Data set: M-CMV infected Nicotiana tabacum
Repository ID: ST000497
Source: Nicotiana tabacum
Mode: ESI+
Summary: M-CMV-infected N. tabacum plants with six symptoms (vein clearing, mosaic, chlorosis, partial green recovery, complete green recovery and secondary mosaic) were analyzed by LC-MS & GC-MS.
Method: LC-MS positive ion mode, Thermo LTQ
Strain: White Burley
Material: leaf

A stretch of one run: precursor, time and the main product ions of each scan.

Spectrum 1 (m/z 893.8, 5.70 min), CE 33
strong (>30%): 539.5
medium (5-30%): 540.5 615.4

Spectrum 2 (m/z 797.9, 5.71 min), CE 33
strong (>30%): 463.4 519.4 523.6
medium (5-30%): 375.2 445.3 459.4 464.5 518.5 520.6 524.6 551.5 552.6 689.7 761.8 779.0 779.8 781.0
weak (<5%): 446.5

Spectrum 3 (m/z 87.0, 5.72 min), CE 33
strong (>30%): 86.9
medium (5-30%): 85.9

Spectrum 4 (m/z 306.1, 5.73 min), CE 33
strong (>30%): 271.3 289.3
medium (5-30%): 179.2 205.2 215.2 231.3 233.2 287.8
weak (<5%): 261.1

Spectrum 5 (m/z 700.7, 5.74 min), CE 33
strong (>30%): 683.4
medium (5-30%): 429.4
weak (<5%): 357.4

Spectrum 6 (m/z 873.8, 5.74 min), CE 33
strong (>30%): 533.4 593.4 594.5
medium (5-30%): 534.5 592.4 595.4
weak (<5%): 535.5

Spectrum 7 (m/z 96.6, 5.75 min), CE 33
strong (>30%): 95.8
medium (5-30%): 96.8

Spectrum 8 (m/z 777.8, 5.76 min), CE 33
strong (>30%): 497.5 521.4
medium (5-30%): 498.6 522.4

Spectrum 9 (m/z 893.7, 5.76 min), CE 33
strong (>30%): 539.4
medium (5-30%): 540.4 615.4

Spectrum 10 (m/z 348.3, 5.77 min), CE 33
strong (>30%): 331.2

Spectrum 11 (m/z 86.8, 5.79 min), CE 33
strong (>30%): 87.0
medium (5-30%): 86.0

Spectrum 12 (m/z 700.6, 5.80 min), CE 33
strong (>30%): 683.5
medium (5-30%): 429.4 682.9
weak (<5%): 357.3

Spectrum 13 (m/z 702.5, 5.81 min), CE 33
strong (>30%): 684.4
medium (5-30%): 683.7

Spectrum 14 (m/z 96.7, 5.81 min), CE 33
strong (>30%): 95.8
medium (5-30%): 96.9

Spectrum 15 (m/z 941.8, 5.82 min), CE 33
strong (>30%): 659.6 685.5
medium (5-30%): 497.6 523.5 660.6 686.6 779.8
weak (<5%): 405.2 780.8

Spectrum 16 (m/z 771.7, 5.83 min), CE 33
strong (>30%): 493.5 519.5
medium (5-30%): 494.5 520.5
weak (<5%): 491.5

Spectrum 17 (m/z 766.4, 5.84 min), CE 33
strong (>30%): 587.6
medium (5-30%): 335.4 569.6
weak (<5%): 309.3

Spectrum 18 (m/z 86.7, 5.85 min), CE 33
strong (>30%): 86.9
medium (5-30%): 86.0

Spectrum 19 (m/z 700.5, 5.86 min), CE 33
strong (>30%): 683.3
weak (<5%): 429.5

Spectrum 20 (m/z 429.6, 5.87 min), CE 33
strong (>30%): 165.0
medium (5-30%): 149.0 163.2 166.1 175.1 191.2 201.1 205.1 219.1 401.4 411.5
weak (<5%): 137.1 176.9 215.1 233.2 303.4 402.5 412.6

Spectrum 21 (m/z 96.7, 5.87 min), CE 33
strong (>30%): 95.9
medium (5-30%): 97.0

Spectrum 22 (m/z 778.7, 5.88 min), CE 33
strong (>30%): 497.4 523.5
medium (5-30%): 281.1 282.2 356.2 371.0 429.3 430.2 445.2 495.4 496.6 503.4 504.2 505.2 519.1 521.2 741.5 742.2

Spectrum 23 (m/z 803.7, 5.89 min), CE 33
strong (>30%): 521.5 523.5
medium (5-30%): 522.6 524.6 743.5

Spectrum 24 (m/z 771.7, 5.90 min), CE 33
strong (>30%): 491.3 493.4 519.5 521.5
medium (5-30%): 492.4 494.4 520.5 522.6

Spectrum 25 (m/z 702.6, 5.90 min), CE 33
strong (>30%): 684.4

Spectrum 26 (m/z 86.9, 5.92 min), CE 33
strong (>30%): 86.8
weak (<5%): 69.0

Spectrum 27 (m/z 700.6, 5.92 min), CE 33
strong (>30%): 683.4

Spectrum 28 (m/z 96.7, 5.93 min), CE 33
strong (>30%): 95.8
medium (5-30%): 96.9

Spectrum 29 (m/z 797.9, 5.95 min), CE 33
strong (>30%): 519.5
medium (5-30%): 520.5

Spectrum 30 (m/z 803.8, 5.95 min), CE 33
strong (>30%): 519.4 521.4 523.5
medium (5-30%): 520.4 522.5 524.5 525.5 526.6
